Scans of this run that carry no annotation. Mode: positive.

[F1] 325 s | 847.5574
mz:219.1732 int:31
mz:524.2743 int:10
mz:552.3401 int:11
mz:575.2615 int:9
mz:575.4995 int:11
mz:631.3220 int:20
mz:687.3853 int:11
mz:743.4462 int:9
mz:786.5909 int:39
mz:847.5551 int:100

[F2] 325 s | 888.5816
mz:59.0615 int:4
mz:219.1740 int:9
mz:519.1987 int:6
mz:524.2735 int:4
mz:552.3386 int:8
mz:575.2645 int:6
mz:631.3235 int:10
mz:800.4923 int:13
mz:847.5577 int:35
mz:888.5828 int:100

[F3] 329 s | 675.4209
mz:184.0736 int:12
mz:469.3672 int:41
mz:509.1795 int:5
mz:565.2540 int:6
mz:615.1702 int:8
mz:616.1771 int:25
mz:621.3324 int:100
mz:649.3406 int:13
mz:666.3743 int:46
mz:675.4254 int:78

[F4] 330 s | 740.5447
mz:88.1122 int:3
mz:184.0727 int:46
mz:689.5583 int:100
mz:740.5455 int:32

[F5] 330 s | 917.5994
mz:219.1737 int:25
mz:469.3646 int:71
mz:470.3349 int:16
mz:470.3685 int:100
mz:471.3709 int:53
mz:524.2761 int:16
mz:575.5035 int:92
mz:631.3236 int:11
mz:764.5475 int:12
mz:917.6003 int:75

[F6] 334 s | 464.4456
mz:149.0225 int:7
mz:163.1128 int:2
mz:165.0900 int:12
mz:289.1790 int:4
mz:413.2645 int:9
mz:429.3718 int:100
mz:447.3457 int:21

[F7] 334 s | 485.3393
mz:59.0601 int:7
mz:264.2674 int:51
mz:282.2822 int:5
mz:283.1742 int:6
mz:429.3701 int:100
mz:447.3509 int:22
mz:464.4448 int:36
mz:482.4087 int:5
mz:482.4596 int:5
mz:485.3436 int:39

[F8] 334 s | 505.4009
mz:59.0620 int:100
mz:429.3684 int:26
mz:447.3850 int:6
mz:464.4354 int:19
mz:464.4559 int:10
mz:469.3611 int:13
mz:485.2914 int:15
mz:485.3432 int:15
mz:485.3579 int:6
mz:505.4005 int:72

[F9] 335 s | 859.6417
mz:184.0730 int:6
mz:413.2653 int:88
mz:469.3267 int:9
mz:469.3638 int:12
mz:617.4482 int:10
mz:741.4443 int:11
mz:780.5518 int:100
mz:800.5185 int:43
mz:800.5753 int:21
mz:859.6302 int:34

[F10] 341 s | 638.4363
mz:88.1122 int:38
mz:383.1420 int:13
mz:439.2017 int:42
mz:495.2627 int:30
mz:509.1803 int:11
mz:551.3267 int:53
mz:565.2435 int:11
mz:609.3784 int:54
mz:621.3091 int:62
mz:638.4305 int:100

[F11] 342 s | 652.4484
mz:102.1284 int:21
mz:439.2018 int:29
mz:509.1852 int:35
mz:551.3255 int:36
mz:565.2467 int:29
mz:609.3812 int:32
mz:621.3077 int:100
mz:638.3392 int:23
mz:638.4335 int:94
mz:652.4505 int:35

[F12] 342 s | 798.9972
mz:184.0720 int:4
mz:391.2839 int:4
mz:547.4695 int:3
mz:569.4518 int:13
mz:693.4453 int:15
mz:752.5189 int:100

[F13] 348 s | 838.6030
mz:184.0730 int:19
mz:780.5552 int:100
mz:838.6068 int:24

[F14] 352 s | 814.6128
mz:184.0722 int:17
mz:756.5530 int:100
mz:803.5438 int:8
mz:803.6024 int:10
mz:804.5505 int:2
mz:814.6024 int:24

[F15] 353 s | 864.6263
mz:184.0725 int:35
mz:604.5353 int:4
mz:806.5683 int:100
mz:830.5672 int:56
mz:864.6219 int:18

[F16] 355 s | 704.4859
mz:124.9994 int:3
mz:184.0728 int:100
mz:185.0756 int:26
mz:686.5667 int:5
mz:702.3214 int:4

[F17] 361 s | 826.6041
mz:184.0730 int:31
mz:436.3416 int:1
mz:627.5327 int:4
mz:643.4686 int:1
mz:767.4603 int:1
mz:768.5544 int:24
mz:782.5683 int:2
mz:806.5694 int:30
mz:808.5851 int:4
mz:826.5947 int:100

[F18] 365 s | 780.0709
mz:184.0725 int:100
mz:337.2713 int:9
mz:596.4728 int:19
mz:597.4770 int:12
mz:623.5032 int:97
mz:720.4660 int:20
mz:721.4702 int:14
mz:754.5367 int:5
mz:755.5380 int:5
mz:764.5231 int:64

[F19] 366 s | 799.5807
mz:184.0722 int:25
mz:392.2885 int:5
mz:520.3381 int:4
mz:596.4718 int:7
mz:597.4829 int:5
mz:720.4612 int:4
mz:721.4690 int:5
mz:779.5402 int:18
mz:780.5495 int:94
mz:799.5904 int:100

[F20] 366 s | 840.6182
mz:184.0724 int:17
mz:782.5686 int:100
mz:799.5837 int:12
mz:840.6129 int:47

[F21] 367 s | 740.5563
mz:184.0726 int:16
mz:545.4558 int:1
mz:549.4840 int:1
mz:599.5032 int:46
mz:669.4554 int:2
mz:679.4646 int:1
mz:728.5197 int:11
mz:728.5797 int:3
mz:738.5524 int:12
mz:740.5498 int:100

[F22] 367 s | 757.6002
mz:184.0732 int:100
mz:185.0759 int:11
mz:755.1288 int:3

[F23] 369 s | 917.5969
mz:219.1732 int:25
mz:564.3412 int:9
mz:581.3472 int:6
mz:627.5344 int:44
mz:629.5150 int:8
mz:743.4426 int:8
mz:799.5157 int:40
mz:804.5556 int:18
mz:812.5807 int:100
mz:917.6001 int:76

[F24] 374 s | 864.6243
mz:184.0724 int:12
mz:806.5669 int:100
mz:864.6212 int:22

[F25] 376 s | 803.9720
mz:124.9987 int:6
mz:184.0723 int:100
mz:496.3394 int:6
mz:526.3271 int:3
mz:599.5022 int:6
mz:621.4824 int:42
mz:745.4775 int:40
mz:758.5676 int:17
mz:782.5659 int:72
mz:783.5683 int:11

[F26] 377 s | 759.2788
mz:86.0971 int:3
mz:124.9995 int:8
mz:184.0724 int:100
mz:184.8508 int:3
mz:184.8634 int:2
mz:184.9597 int:6
mz:185.0748 int:23
mz:496.3390 int:2
mz:497.3410 int:2
mz:757.1408 int:12

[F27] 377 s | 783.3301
mz:86.0970 int:3
mz:124.9995 int:6
mz:184.0725 int:100
mz:184.9599 int:5
mz:185.0750 int:24
mz:781.0632 int:12

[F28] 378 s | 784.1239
mz:124.9993 int:4
mz:184.0727 int:100
mz:185.0756 int:27
mz:186.0770 int:6
mz:782.0652 int:3

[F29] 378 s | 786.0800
mz:124.9986 int:4
mz:184.0726 int:100
mz:185.0753 int:36
mz:186.0767 int:19
mz:187.0796 int:3
mz:783.5687 int:12
mz:784.5733 int:41

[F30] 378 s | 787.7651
mz:184.0721 int:37
mz:185.0756 int:13
mz:186.0766 int:13
mz:187.0780 int:3
mz:758.5655 int:4
mz:782.5720 int:5
mz:785.5760 int:100

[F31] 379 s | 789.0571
mz:184.0713 int:38
mz:185.0755 int:19
mz:186.0775 int:18
mz:478.3290 int:12
mz:502.3340 int:10
mz:758.5601 int:21
mz:782.5662 int:18
mz:783.5823 int:14
mz:785.5764 int:100
mz:786.5799 int:88

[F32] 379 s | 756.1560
mz:184.0723 int:100
mz:185.0773 int:2

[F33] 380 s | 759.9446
mz:86.0974 int:3
mz:124.9999 int:9
mz:184.0728 int:100
mz:184.8508 int:3
mz:184.8639 int:3
mz:184.9598 int:6
mz:185.0751 int:33
mz:186.0775 int:4
mz:497.3420 int:3
mz:757.1431 int:11

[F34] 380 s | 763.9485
mz:184.0724 int:29
mz:185.0753 int:15
mz:186.0771 int:16
mz:187.0794 int:4
mz:579.5342 int:100
mz:623.5028 int:94
mz:761.5782 int:7

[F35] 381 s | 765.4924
mz:579.5338 int:100
mz:580.5371 int:72
mz:623.5010 int:31
mz:624.5063 int:61
mz:748.5511 int:6

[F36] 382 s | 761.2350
mz:124.9992 int:3
mz:184.0731 int:100
mz:185.0758 int:32
mz:186.0771 int:18
mz:579.5336 int:8
mz:759.1373 int:3

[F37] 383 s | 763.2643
mz:184.0724 int:32
mz:185.0755 int:14
mz:186.0768 int:11
mz:187.0798 int:3
mz:761.5765 int:100

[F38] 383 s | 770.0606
mz:184.0726 int:7
mz:327.2888 int:2
mz:579.5339 int:100
mz:580.5374 int:63
mz:581.5403 int:36
mz:752.5527 int:3
mz:753.5536 int:4
mz:758.5704 int:8
mz:759.5699 int:8

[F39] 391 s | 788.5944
mz:184.0727 int:14
mz:185.0755 int:6
mz:186.0771 int:5
mz:187.0802 int:1
mz:647.5001 int:1
mz:786.0720 int:1
mz:788.5983 int:100

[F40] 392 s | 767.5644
mz:184.0726 int:9
mz:339.2888 int:6
mz:340.2923 int:3
mz:625.5190 int:17
mz:626.5231 int:79
mz:767.5538 int:100

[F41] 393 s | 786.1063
mz:124.9994 int:4
mz:184.0730 int:100
mz:185.0759 int:24
mz:186.0771 int:5
mz:626.5228 int:4
mz:767.5569 int:3
mz:783.0729 int:2
mz:784.0679 int:3

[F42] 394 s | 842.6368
mz:184.0730 int:43
mz:784.5862 int:100
mz:834.6008 int:99
mz:842.6334 int:28

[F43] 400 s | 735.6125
mz:124.9997 int:5
mz:184.0731 int:100
mz:184.9601 int:2
mz:185.0758 int:33
mz:733.2178 int:9

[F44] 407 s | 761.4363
mz:86.0974 int:3
mz:124.9996 int:8
mz:184.0730 int:100
mz:184.8629 int:4
mz:184.9597 int:7
mz:185.0751 int:27
mz:496.3394 int:3
mz:497.3430 int:4
mz:758.5679 int:4
mz:759.1505 int:17

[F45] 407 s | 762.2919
mz:124.9999 int:4
mz:184.0732 int:100
mz:185.0760 int:35
mz:186.0776 int:12
mz:760.1465 int:6

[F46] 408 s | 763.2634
mz:124.9990 int:3
mz:184.0733 int:100
mz:185.0761 int:32
mz:186.0772 int:17
mz:761.1458 int:3

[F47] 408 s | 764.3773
mz:124.9988 int:3
mz:184.0725 int:100
mz:185.0755 int:41
mz:186.0770 int:37
mz:187.0802 int:6
mz:579.5336 int:15
mz:761.5917 int:3
mz:762.1384 int:2

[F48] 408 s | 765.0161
mz:184.0720 int:100
mz:185.0754 int:47
mz:186.0771 int:45
mz:187.0786 int:12
mz:579.5325 int:26
mz:580.5325 int:13
mz:761.5954 int:6

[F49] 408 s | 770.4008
mz:184.0726 int:100
mz:185.0757 int:10
mz:186.0770 int:4
mz:629.5405 int:7
mz:760.5847 int:42
mz:761.5871 int:82
mz:762.5908 int:52
mz:763.5925 int:11
mz:764.5940 int:42
mz:765.5960 int:6

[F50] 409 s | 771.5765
mz:184.0725 int:69
mz:185.0754 int:7
mz:504.3445 int:3
mz:577.5173 int:3
mz:599.5005 int:8
mz:723.4908 int:13
mz:760.5850 int:100
mz:761.5876 int:35
mz:762.5895 int:12
mz:763.5950 int:3

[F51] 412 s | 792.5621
mz:184.0725 int:37
mz:607.5650 int:4
mz:651.5343 int:100
mz:779.5607 int:5

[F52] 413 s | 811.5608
mz:86.0970 int:3
mz:124.9992 int:8
mz:184.0722 int:100
mz:184.8500 int:2
mz:184.8634 int:4
mz:184.9592 int:6
mz:185.0745 int:28
mz:524.3689 int:3
mz:525.3724 int:4
mz:809.0029 int:20

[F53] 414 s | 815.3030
mz:125.0000 int:5
mz:184.0726 int:94
mz:185.0756 int:27
mz:186.0763 int:12
mz:187.0801 int:4
mz:525.3730 int:3
mz:810.5974 int:3
mz:811.6023 int:100

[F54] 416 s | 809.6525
mz:124.9989 int:2
mz:184.0728 int:100
mz:185.0753 int:3
mz:626.5181 int:2
mz:750.5098 int:4
mz:786.5993 int:4
mz:787.6022 int:10
mz:808.0012 int:3
mz:809.6452 int:31

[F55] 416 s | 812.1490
mz:124.9990 int:4
mz:184.0723 int:100
mz:185.0752 int:26
mz:186.0768 int:6
mz:808.9967 int:2
mz:809.9989 int:4
mz:810.5994 int:4

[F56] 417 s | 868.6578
mz:124.9992 int:3
mz:184.0724 int:76
mz:185.0752 int:16
mz:186.0762 int:4
mz:810.5983 int:100
mz:811.6013 int:27
mz:812.6036 int:100
mz:868.6510 int:16

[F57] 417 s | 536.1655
mz:149.0445 int:7
mz:167.0548 int:9
mz:281.0513 int:11
mz:299.0616 int:93
mz:344.9767 int:13
mz:359.0290 int:11
mz:415.0363 int:27
mz:503.1075 int:33
mz:519.1376 int:24
mz:536.1652 int:100

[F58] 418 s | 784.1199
mz:184.0725 int:100
mz:185.0756 int:4
mz:283.0302 int:4
mz:299.0604 int:49
mz:344.9754 int:10
mz:359.0283 int:5
mz:415.0370 int:12
mz:503.1053 int:14
mz:519.1349 int:10
mz:536.1652 int:40

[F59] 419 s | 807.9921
mz:184.0730 int:94
mz:185.0761 int:8
mz:603.5345 int:7
mz:625.5173 int:27
mz:749.5098 int:38
mz:786.6023 int:86
mz:787.6047 int:100
mz:788.6093 int:27
mz:789.6127 int:7
mz:790.6136 int:79

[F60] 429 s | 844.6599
mz:184.0728 int:24
mz:786.6012 int:100
mz:824.6165 int:52

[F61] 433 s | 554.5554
mz:253.2708 int:3
mz:264.2687 int:22
mz:265.2719 int:36
mz:266.2750 int:18
mz:282.2794 int:2
mz:283.2826 int:4
mz:284.2854 int:3
mz:518.5211 int:9
mz:534.5265 int:3
mz:536.5319 int:100

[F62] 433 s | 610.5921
mz:59.0620 int:31
mz:264.2676 int:37
mz:265.2708 int:62
mz:266.2752 int:32
mz:283.2825 int:9
mz:518.5181 int:12
mz:534.5220 int:5
mz:536.5299 int:100
mz:554.5383 int:9
mz:610.5865 int:95

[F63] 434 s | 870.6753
mz:184.0727 int:57
mz:812.6168 int:100
mz:836.6150 int:98
mz:870.6691 int:19

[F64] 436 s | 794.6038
mz:184.0729 int:17
mz:653.5505 int:34
mz:785.5888 int:1
mz:785.6520 int:5
mz:794.6000 int:100

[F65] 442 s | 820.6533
mz:184.0730 int:70
mz:628.5361 int:3
mz:679.5647 int:3
mz:752.5266 int:2
mz:762.6002 int:100
mz:793.6599 int:3
mz:811.6066 int:7
mz:811.6685 int:32

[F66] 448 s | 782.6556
mz:184.0728 int:69
mz:264.2684 int:20
mz:584.5773 int:11
mz:602.5859 int:41
mz:605.5488 int:7
mz:613.5562 int:100
mz:641.5787 int:14
mz:754.5750 int:74
mz:764.6408 int:89
mz:782.6446 int:35

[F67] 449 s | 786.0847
mz:184.0730 int:100
mz:264.2679 int:3
mz:602.5867 int:4
mz:764.6410 int:8
mz:782.5677 int:34
mz:784.0862 int:2

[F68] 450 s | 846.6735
mz:184.0726 int:20
mz:788.6168 int:100
mz:814.6312 int:27
mz:846.6676 int:21

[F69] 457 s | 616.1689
mz:311.2596 int:5
mz:313.2766 int:8
mz:337.2760 int:6
mz:355.0666 int:8
mz:373.0891 int:5
mz:557.1651 int:13
mz:575.5024 int:22
mz:610.1833 int:29
mz:610.5345 int:8
mz:616.1764 int:100

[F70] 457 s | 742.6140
mz:184.0729 int:28
mz:313.2694 int:7
mz:557.1641 int:20
mz:579.5396 int:10
mz:610.1860 int:9
mz:610.5414 int:8
mz:615.4980 int:80
mz:616.1763 int:100
mz:616.5012 int:35
mz:742.6080 int:96

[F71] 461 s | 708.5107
mz:439.2013 int:7
mz:495.2653 int:25
mz:551.3281 int:29
mz:607.3906 int:38
mz:663.4537 int:80
mz:708.5123 int:100

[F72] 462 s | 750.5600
mz:88.1126 int:10
mz:580.5358 int:1
mz:663.4509 int:1
mz:721.5062 int:15
mz:748.1522 int:1
mz:750.5582 int:100

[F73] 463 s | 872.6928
mz:184.0723 int:15
mz:631.5673 int:2
mz:653.5467 int:14
mz:777.5412 int:16
mz:777.5996 int:2
mz:814.6321 int:88
mz:836.6141 int:100

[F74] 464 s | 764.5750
mz:184.0729 int:30
mz:185.0764 int:2
mz:579.5339 int:3
mz:663.4567 int:3
mz:748.6192 int:8
mz:758.5698 int:100

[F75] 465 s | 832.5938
mz:184.0730 int:12
mz:648.6269 int:18
mz:649.5182 int:7
mz:666.6407 int:35
mz:773.5067 int:8
mz:802.6285 int:31
mz:821.6464 int:24
mz:828.5704 int:13
mz:828.6517 int:57
mz:832.5814 int:100

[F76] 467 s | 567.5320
mz:121.0963 int:4
mz:149.0213 int:26
mz:167.0347 int:10
mz:265.2540 int:6
mz:283.2572 int:21
mz:283.2727 int:3
mz:383.3279 int:84
mz:391.2803 int:31
mz:413.2685 int:100
mz:413.3112 int:11

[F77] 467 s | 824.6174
mz:125.0000 int:2
mz:184.0731 int:100
mz:641.5480 int:3
mz:652.6011 int:4
mz:683.5984 int:2
mz:765.5429 int:3
mz:776.5952 int:7
mz:795.6741 int:6
mz:813.6837 int:68
mz:814.6836 int:3

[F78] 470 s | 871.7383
mz:184.0728 int:18
mz:813.6857 int:100
mz:866.6602 int:21
mz:871.7370 int:14

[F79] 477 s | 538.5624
mz:59.0623 int:47
mz:254.2858 int:5
mz:254.3063 int:5
mz:445.4757 int:5
mz:485.2996 int:4
mz:520.5483 int:6
mz:521.4594 int:4
mz:521.5293 int:80
mz:521.5706 int:5
mz:538.5645 int:100

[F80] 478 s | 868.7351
mz:59.0627 int:3
mz:184.0726 int:9
mz:264.2677 int:18
mz:612.6080 int:8
mz:614.6214 int:3
mz:630.6161 int:24
mz:792.6697 int:50
mz:810.6000 int:42
mz:810.6710 int:9
mz:868.7337 int:100

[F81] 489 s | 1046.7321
mz:59.0619 int:5
mz:184.0720 int:25
mz:640.5989 int:6
mz:764.5913 int:14
mz:823.6653 int:34
mz:827.6921 int:100
mz:1046.7269 int:83

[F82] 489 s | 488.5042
mz:89.0611 int:7
mz:107.0704 int:52
mz:289.2690 int:30
mz:359.2032 int:18
mz:369.3517 int:14
mz:471.3304 int:26
mz:471.4840 int:46
mz:488.5015 int:100

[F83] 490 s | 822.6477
mz:184.0732 int:16
mz:627.5343 int:3
mz:667.6015 int:5
mz:669.6116 int:10
mz:681.6192 int:3
mz:751.5275 int:4
mz:751.5756 int:2
mz:763.5668 int:2
mz:808.5992 int:11
mz:810.6015 int:100

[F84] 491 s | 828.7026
mz:184.0724 int:19
mz:185.0756 int:3
mz:681.6166 int:4
mz:763.5664 int:5
mz:808.5828 int:3
mz:810.6024 int:30
mz:822.6664 int:100
mz:828.6973 int:72

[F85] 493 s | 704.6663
mz:59.0623 int:3
mz:184.0737 int:4
mz:576.5299 int:3
mz:589.5318 int:2
mz:628.6020 int:15
mz:650.5590 int:6
mz:650.6405 int:3
mz:668.5945 int:100
mz:668.6682 int:2
mz:704.6620 int:16

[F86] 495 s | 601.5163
mz:163.1078 int:5
mz:167.0719 int:6
mz:413.2677 int:39
mz:416.2609 int:8
mz:419.3541 int:30
mz:475.4189 int:27
mz:492.4395 int:13
mz:531.4658 int:19
mz:566.5231 int:6
mz:601.5170 int:100

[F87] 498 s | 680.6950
mz:495.2636 int:9
mz:551.3290 int:11
mz:607.3902 int:15
mz:617.6087 int:5
mz:622.6130 int:5
mz:635.6257 int:3
mz:640.6260 int:7
mz:662.6036 int:100
mz:663.4528 int:50
mz:680.6958 int:10

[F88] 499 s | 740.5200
mz:282.2785 int:16
mz:361.2732 int:8
mz:467.3752 int:2
mz:663.4604 int:3
mz:688.5161 int:5
mz:688.6201 int:100
mz:740.5248 int:10

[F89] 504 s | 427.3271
mz:180.9573 int:43
mz:184.0718 int:36
mz:198.9705 int:21
mz:203.1371 int:22
mz:216.9801 int:48
mz:240.0345 int:23
mz:258.0386 int:42
mz:264.2661 int:100
mz:344.9871 int:22
mz:410.2858 int:59

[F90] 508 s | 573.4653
mz:59.0622 int:35
mz:147.0421 int:18
mz:165.0552 int:29
mz:221.1183 int:17
mz:259.1675 int:32
mz:473.4066 int:13
mz:508.5459 int:76
mz:508.5795 int:12
mz:529.4590 int:100
mz:538.5270 int:21

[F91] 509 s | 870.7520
mz:184.0732 int:21
mz:264.2674 int:23
mz:614.6230 int:17
mz:632.6329 int:41
mz:671.6322 int:34
mz:783.5753 int:4
mz:794.6846 int:88
mz:812.6163 int:100
mz:812.6911 int:29
mz:870.7474 int:28

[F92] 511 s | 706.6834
mz:59.0624 int:14
mz:264.2672 int:1
mz:607.3942 int:1
mz:630.6176 int:3
mz:648.6320 int:1
mz:663.4495 int:2
mz:670.6142 int:3
mz:680.6660 int:11
mz:704.4237 int:1
mz:706.6817 int:100

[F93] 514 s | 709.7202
mz:88.1122 int:12
mz:579.5345 int:100
mz:631.6235 int:22
mz:636.6286 int:7
mz:645.5443 int:7
mz:645.5953 int:13
mz:649.6331 int:9
mz:654.6352 int:21
mz:694.5419 int:8
mz:709.7175 int:27

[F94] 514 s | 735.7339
mz:88.1126 int:34
mz:579.5345 int:30
mz:630.6168 int:18
mz:631.6260 int:11
mz:645.6005 int:6
mz:648.6312 int:6
mz:654.6420 int:7
mz:709.5907 int:5
mz:709.7154 int:21
mz:735.7324 int:100

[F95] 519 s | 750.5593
mz:88.1124 int:4
mz:359.2172 int:6
mz:369.3520 int:4
mz:698.6111 int:3
mz:727.5618 int:100
mz:727.6364 int:3
mz:750.5584 int:42

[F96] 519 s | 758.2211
mz:184.0728 int:10
mz:299.0617 int:13
mz:355.0692 int:5
mz:359.0285 int:6
mz:415.0360 int:4
mz:429.0898 int:8
mz:503.1080 int:12
mz:727.5676 int:3
mz:750.5600 int:4
mz:758.2241 int:100

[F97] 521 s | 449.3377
mz:59.0620 int:100
mz:149.0225 int:16
mz:167.0336 int:3
mz:279.1558 int:6
mz:391.2828 int:30
mz:436.3427 int:33
mz:449.3352 int:40

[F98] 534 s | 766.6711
mz:88.1121 int:8
mz:184.0737 int:8
mz:335.2191 int:8
mz:369.3510 int:4
mz:701.5473 int:28
mz:703.5040 int:4
mz:703.5629 int:100
mz:703.6595 int:5
mz:706.5007 int:3
mz:766.6683 int:48

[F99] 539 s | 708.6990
mz:59.0622 int:13
mz:264.2682 int:13
mz:282.2783 int:2
mz:409.3308 int:6
mz:411.3465 int:2
mz:603.5332 int:4
mz:614.6218 int:2
mz:632.6318 int:19
mz:650.6434 int:2
mz:708.6974 int:100

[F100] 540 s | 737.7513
mz:88.1125 int:25
mz:264.2679 int:4
mz:579.5349 int:2
mz:614.6230 int:2
mz:632.6340 int:18
mz:650.6424 int:7
mz:708.6125 int:3
mz:708.6970 int:18
mz:720.5178 int:2
mz:737.7486 int:100

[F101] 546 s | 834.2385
mz:184.0727 int:7
mz:284.2946 int:7
mz:355.0705 int:8
mz:356.0715 int:6
mz:357.0660 int:6
mz:368.3879 int:5
mz:617.5880 int:6
mz:634.6505 int:82
mz:652.6620 int:55
mz:834.2416 int:100

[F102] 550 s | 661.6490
mz:346.3362 int:7
mz:360.3520 int:8
mz:626.6124 int:100
mz:661.6528 int:11

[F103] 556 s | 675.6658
mz:360.3515 int:62
mz:640.6276 int:100
mz:641.6946 int:24
mz:641.9117 int:9
mz:642.1093 int:11
mz:642.2767 int:38
mz:642.4753 int:35
mz:642.6667 int:18
mz:642.8763 int:11
mz:675.6654 int:11

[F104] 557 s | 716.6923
mz:59.0622 int:48
mz:367.3394 int:2
mz:369.3532 int:14
mz:671.5776 int:3
mz:703.6993 int:9
mz:706.4595 int:1
mz:706.6083 int:4
mz:706.7053 int:5
mz:716.6935 int:100

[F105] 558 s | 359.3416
mz:57.0670 int:2
mz:57.0774 int:6
mz:67.0571 int:4
mz:71.0884 int:3
mz:81.0745 int:3
mz:163.0762 int:8
mz:300.2580 int:3
mz:342.0967 int:21
mz:356.3938 int:2
mz:359.3452 int:100

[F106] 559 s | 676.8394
mz:360.3520 int:32
mz:361.3557 int:34
mz:640.6296 int:8
mz:641.6307 int:100
mz:642.6916 int:15
mz:643.0770 int:5
mz:643.2845 int:16
mz:643.4823 int:11
mz:643.6730 int:10
mz:659.6442 int:7

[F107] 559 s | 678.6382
mz:360.3526 int:12
mz:361.3564 int:16
mz:362.3586 int:7
mz:363.3611 int:3
mz:641.6324 int:60
mz:642.6364 int:7
mz:643.6395 int:100
mz:660.6660 int:2

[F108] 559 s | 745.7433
mz:88.0767 int:4
mz:88.1124 int:30
mz:369.3500 int:17
mz:581.5386 int:4
mz:661.6213 int:3
mz:679.5685 int:2
mz:681.6229 int:58
mz:696.5941 int:100
mz:745.7389 int:24

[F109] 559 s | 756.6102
mz:184.0712 int:3
mz:337.2424 int:3
mz:355.2537 int:11
mz:369.3545 int:3
mz:373.2635 int:6
mz:681.6265 int:13
mz:696.5910 int:56
mz:714.5955 int:3
mz:745.7371 int:15
mz:756.6086 int:100

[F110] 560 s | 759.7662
mz:102.1278 int:7
mz:184.0725 int:42
mz:185.0768 int:5
mz:355.2516 int:17
mz:373.2616 int:13
mz:681.6213 int:7
mz:696.5860 int:54
mz:714.5899 int:4
mz:745.7390 int:8
mz:756.6073 int:100

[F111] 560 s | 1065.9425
mz:149.0229 int:9
mz:279.1587 int:6
mz:391.2844 int:100
mz:599.5039 int:9
mz:601.5162 int:9
mz:640.6287 int:56
mz:675.6655 int:27
mz:881.7599 int:26
mz:916.7964 int:14
mz:1065.9440 int:25

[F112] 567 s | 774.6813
mz:88.1128 int:17
mz:184.0738 int:5
mz:307.1126 int:3
mz:419.2329 int:4
mz:475.2965 int:4
mz:478.3914 int:5
mz:492.4036 int:16
mz:756.7221 int:1
mz:772.1935 int:2
mz:774.6771 int:100

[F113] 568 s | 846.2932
mz:184.0720 int:4
mz:239.0949 int:4
mz:295.1023 int:3
mz:369.1201 int:3
mz:491.4090 int:4
mz:759.5739 int:5
mz:788.6152 int:11
mz:788.6740 int:8
mz:793.6326 int:100
mz:846.2939 int:26

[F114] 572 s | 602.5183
mz:88.1124 int:14
mz:149.0216 int:4
mz:212.1182 int:5
mz:301.1300 int:2
mz:301.1490 int:4
mz:361.0606 int:2
mz:413.2661 int:100
mz:464.3755 int:6
mz:464.4203 int:3
mz:602.5228 int:27

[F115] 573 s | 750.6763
mz:88.1121 int:42
mz:369.3501 int:28
mz:451.2140 int:6
mz:575.5017 int:7
mz:580.5325 int:10
mz:663.4707 int:9
mz:687.5650 int:52
mz:721.4811 int:73
mz:721.6237 int:67
mz:750.6761 int:100

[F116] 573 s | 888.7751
mz:184.0724 int:15
mz:413.2675 int:3
mz:575.5038 int:5
mz:589.4832 int:3
mz:591.4971 int:3
mz:615.4993 int:6
mz:751.5279 int:3
mz:758.5638 int:8
mz:810.5988 int:100
mz:871.7394 int:5

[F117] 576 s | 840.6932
mz:337.2740 int:5
mz:543.4404 int:22
mz:597.4860 int:6
mz:599.5032 int:53
mz:760.5838 int:4
mz:782.5665 int:7
mz:812.6136 int:19
mz:817.6116 int:100
mz:817.6981 int:5
mz:823.6799 int:10

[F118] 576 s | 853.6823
mz:59.0620 int:4
mz:543.4376 int:15
mz:545.4507 int:3
mz:599.5041 int:29
mz:782.5737 int:5
mz:812.6069 int:3
mz:817.6084 int:10
mz:823.6802 int:7
mz:840.7062 int:100
mz:853.6870 int:55

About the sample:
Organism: Mus musculus
Material: plasma
Time: 10 months
Treatment: maternal Mediterranean diet plus BPA
Study: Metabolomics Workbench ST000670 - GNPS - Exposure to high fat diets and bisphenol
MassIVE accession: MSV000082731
